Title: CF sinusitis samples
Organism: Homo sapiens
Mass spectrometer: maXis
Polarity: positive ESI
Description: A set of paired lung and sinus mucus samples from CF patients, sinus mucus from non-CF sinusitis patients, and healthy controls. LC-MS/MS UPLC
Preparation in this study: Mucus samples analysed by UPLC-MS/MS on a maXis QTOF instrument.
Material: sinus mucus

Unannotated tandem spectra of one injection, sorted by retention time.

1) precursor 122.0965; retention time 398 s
97.9632 65
98.0145 23
102.9497 58
103.0579 58
106.0637 100
122.0929 38

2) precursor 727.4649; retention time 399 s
146.9787 16
151.1458 17
255.2165 16
337.2757 36
339.2908 16
392.2939 16
416.4923 18
617.7272 18
670.5082 18
727.4646 100

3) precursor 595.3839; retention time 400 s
351.1118 16
395.8179 14
440.3577 14
448.8259 14
484.1530 12
500.2909 12
510.2849 13
534.7953 13
593.3347 14
595.3864 100

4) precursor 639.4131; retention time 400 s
135.0049 6
157.1000 5
307.1486 5
371.1625 5
436.8773 5
477.2674 5
490.2547 5
510.7526 5
574.7460 5
639.4120 100

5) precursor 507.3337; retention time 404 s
107.9669 11
352.8854 11
370.8864 11
402.8892 10
422.1039 9
423.2946 10
426.8439 10
447.3051 11
505.3310 12
507.3302 100

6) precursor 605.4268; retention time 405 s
317.9215 18
372.8707 15
426.3260 16
437.1920 13
492.7873 13
512.7606 16
520.8773 14
561.3981 13
563.3206 16
605.4301 100

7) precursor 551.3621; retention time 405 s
235.1455 13
246.0513 13
337.2446 10
372.3597 13
396.8520 10
407.1950 11
421.9935 11
452.8742 11
518.2779 11
551.3621 100

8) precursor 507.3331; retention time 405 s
139.0726 8
155.0711 9
329.9203 8
370.8765 11
383.3541 8
384.7699 8
405.8668 10
410.8699 9
505.3427 8
507.3337 100

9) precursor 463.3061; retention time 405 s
105.0014 10
112.0497 10
126.0543 11
261.9563 10
296.8733 11
342.8597 10
366.8691 10
377.2182 10
417.1953 11
463.3052 100

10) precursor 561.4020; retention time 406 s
288.9206 6
310.9131 6
372.8822 7
388.8888 6
404.8585 7
424.8643 7
442.7917 7
464.2530 6
464.8278 6
561.4015 100

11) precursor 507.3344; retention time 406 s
163.0143 12
295.1305 10
350.8844 13
364.2588 11
370.8852 17
387.2881 10
400.8665 11
421.2253 11
505.8036 11
507.3338 100

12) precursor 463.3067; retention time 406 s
237.0752 10
304.1806 15
316.8968 11
325.0295 12
330.7415 13
336.8939 10
338.8657 11
364.7451 11
377.1921 14
463.3091 100
